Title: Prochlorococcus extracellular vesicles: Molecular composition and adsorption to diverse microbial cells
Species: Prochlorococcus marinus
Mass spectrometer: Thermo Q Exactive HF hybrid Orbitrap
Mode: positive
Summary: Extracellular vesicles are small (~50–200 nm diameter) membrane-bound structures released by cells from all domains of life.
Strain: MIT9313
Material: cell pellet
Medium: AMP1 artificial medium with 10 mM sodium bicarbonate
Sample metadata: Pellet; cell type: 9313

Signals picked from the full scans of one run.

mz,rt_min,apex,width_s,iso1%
262.086,11.19,1.5e5,13,-
130.159,11.19,1.3e5,245,-
126.041,11.19,8.7e4,105,-
111.075,11.19,7.4e4,109,-
130.065,11.19,5.5e4,39,-
157.074,11.21,4.0e5,30,-
481.168,11.21,6.0e4,5,-
274.059,11.21,5.9e4,10,-
185.098,11.21,5.7e4,5,-
367.060,11.21,5.6e4,9,-
457.169,11.22,3.3e5,9,35
231.094,11.22,2.6e5,9,-
168.113,11.22,2.2e5,25,-
311.102,11.22,2.2e5,10,-
309.069,11.22,1.2e5,10,-
439.062,11.22,1.1e5,9,-
184.090,11.22,1.0e5,9,-
141.138,11.22,9.2e4,15,-
224.055,11.22,7.5e4,24,-
410.074,11.22,6.6e4,8,-
288.149,11.22,6.1e4,7,-
95.061,11.24,6.3e5,237,6
292.058,11.24,2.6e5,9,17
351.082,11.24,2.6e5,9,36
121.040,11.24,2.6e5,15,-
441.184,11.24,1.3e5,8,-
409.073,11.24,1.3e5,9,-
196.017,11.24,1.0e5,73,-
146.118,11.24,9.5e4,88,-
408.039,11.24,7.7e4,10,-
498.950,11.24,6.6e4,10,-
152.031,11.24,6.4e4,67,-
395.072,11.24,6.1e4,9,-
313.118,11.24,5.8e4,6,-
226.021,11.25,1.7e5,77,-
350.048,11.25,1.6e5,9,38
134.081,11.25,1.1e5,9,-
290.134,11.25,9.9e4,13,-
186.160,11.25,7.9e4,46,-
245.083,11.25,7.0e4,11,-
199.119,11.25,6.3e4,82,-
83.015,11.25,6.2e4,64,-
164.034,11.27,5.6e4,8,-
122.007,11.29,3.4e5,79,14
120.102,11.29,8.6e4,37,-
102.092,11.29,6.8e4,79,-
224.073,11.29,5.6e4,7,-
152.118,11.30,5.4e5,16,-
139.050,11.30,3.5e5,15,-
323.064,11.30,1.8e5,18,-
350.093,11.30,1.1e5,15,-
386.060,11.30,7.1e4,13,-
83.086,11.32,3.3e5,24,-
142.119,11.32,9.4e4,5,-
439.995,11.32,6.6e4,14,-
185.026,11.32,6.3e4,56,-
132.066,11.35,8.6e4,9,-
115.123,11.36,1.4e5,81,-
308.055,11.36,1.3e5,18,-
481.039,11.36,6.0e4,4,-
120.066,11.38,2.4e5,10,-
267.029,11.38,9.6e4,17,-
348.036,11.38,9.3e4,5,-
249.031,11.38,8.1e4,8,-
115.095,11.38,6.4e4,92,-
220.106,11.39,1.7e5,29,-
179.126,11.39,1.7e5,69,-
236.080,11.39,1.3e5,21,-
143.011,11.39,6.1e4,66,-
161.092,11.39,6.1e4,13,-
441.184,11.41,6.2e4,6,-
463.165,11.42,1.2e5,8,-
195.023,11.42,1.2e5,14,-
111.069,11.42,1.0e5,30,-
142.120,11.42,1.0e5,6,-
314.050,11.42,7.2e4,8,-
269.064,11.42,6.4e4,12,-
268.052,11.44,3.0e5,8,-
252.101,11.44,2.9e5,12,-
191.040,11.44,2.3e5,12,-
287.084,11.44,1.0e5,10,-
397.057,11.44,9.6e4,11,-
198.054,11.44,9.5e4,13,-
385.119,11.44,9.1e4,6,-
157.061,11.44,8.5e4,11,-
339.094,11.44,7.5e4,5,-
560.170,11.44,7.0e4,4,-
455.122,11.44,6.9e4,6,-
96.081,11.44,6.5e4,96,-
273.148,11.44,5.9e4,7,-
122.097,11.44,5.8e4,60,-
615.206,11.44,5.6e4,6,-
291.079,11.46,5.3e5,15,26
87.056,11.46,5.3e5,24,-
337.097,11.46,4.7e5,10,-
469.138,11.46,3.8e5,7,50
445.165,11.46,3.4e5,8,-
326.100,11.46,3.2e5,7,48
357.177,11.46,3.1e5,9,-
355.095,11.46,3.0e5,12,-
